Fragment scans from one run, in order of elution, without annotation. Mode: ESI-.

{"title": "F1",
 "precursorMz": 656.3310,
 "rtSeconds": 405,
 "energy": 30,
 "peaks": {"315.1655": 9, "638.3203": 56, "656.3267": 100}}

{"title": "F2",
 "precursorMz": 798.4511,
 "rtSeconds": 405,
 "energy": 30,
 "peaks": {"798.2410": 3, "798.3203": 6, "798.3632": 15, "798.4042": 2, "798.4536": 100}}

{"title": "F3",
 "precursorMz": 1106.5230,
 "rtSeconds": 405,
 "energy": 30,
 "peaks": {"1062.5189": 3, "1106.5344": 100}}

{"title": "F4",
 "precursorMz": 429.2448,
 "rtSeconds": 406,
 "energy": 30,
 "peaks": {"59.0128": 19, "145.0975": 51, "395.2191": 6, "429.2449": 100}}

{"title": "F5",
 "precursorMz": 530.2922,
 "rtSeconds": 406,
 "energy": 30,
 "peaks": {"59.0198": 2, "201.0940": 4, "296.1947": 4, "486.2586": 100, "486.2839": 4, "486.3094": 2, "500.2799": 9, "512.3164": 16, "530.2980": 99}}

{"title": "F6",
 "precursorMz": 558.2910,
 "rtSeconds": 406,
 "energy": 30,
 "peaks": {"257.1598": 6, "313.1418": 7, "410.1503": 16, "410.1682": 58, "410.1825": 16, "514.2914": 100, "514.3093": 35, "514.3290": 17, "528.3112": 18, "540.2742": 98, "540.2966": 22, "541.2675": 9, "558.2930": 36}}

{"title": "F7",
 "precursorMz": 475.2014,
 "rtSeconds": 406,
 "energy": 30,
 "peaks": {"61.9892": 17, "128.0364": 85, "241.1181": 100, "445.1868": 23, "457.1931": 69}}

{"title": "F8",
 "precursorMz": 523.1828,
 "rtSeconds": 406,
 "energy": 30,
 "peaks": {"265.1445": 41, "356.0992": 10, "392.1121": 100}}

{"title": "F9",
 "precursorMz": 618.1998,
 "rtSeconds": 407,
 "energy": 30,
 "peaks": {"61.9878": 69, "141.0140": 30, "574.2399": 20, "574.2954": 100, "588.2802": 20, "600.2721": 41, "618.1992": 73}}

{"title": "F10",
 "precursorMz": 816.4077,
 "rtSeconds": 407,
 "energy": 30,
 "peaks": {"754.2968": 5, "798.3875": 21, "816.4113": 100}}

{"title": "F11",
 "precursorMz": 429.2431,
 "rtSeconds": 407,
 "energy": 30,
 "peaks": {"130.0643": 33, "145.1003": 32, "271.2072": 30, "271.2233": 9, "395.1928": 100, "412.2085": 47, "412.2281": 51}}

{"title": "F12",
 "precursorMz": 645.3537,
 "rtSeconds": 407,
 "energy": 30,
 "peaks": {"601.3419": 4, "601.8306": 8, "645.3516": 100}}

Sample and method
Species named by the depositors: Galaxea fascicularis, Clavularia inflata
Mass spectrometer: ABI Sciex 6600 TripleTOF
Time: 72 h
Method: HILIC, negative mode
Material: whole coral holobiont
Treatment: control (27 °C)
Sample: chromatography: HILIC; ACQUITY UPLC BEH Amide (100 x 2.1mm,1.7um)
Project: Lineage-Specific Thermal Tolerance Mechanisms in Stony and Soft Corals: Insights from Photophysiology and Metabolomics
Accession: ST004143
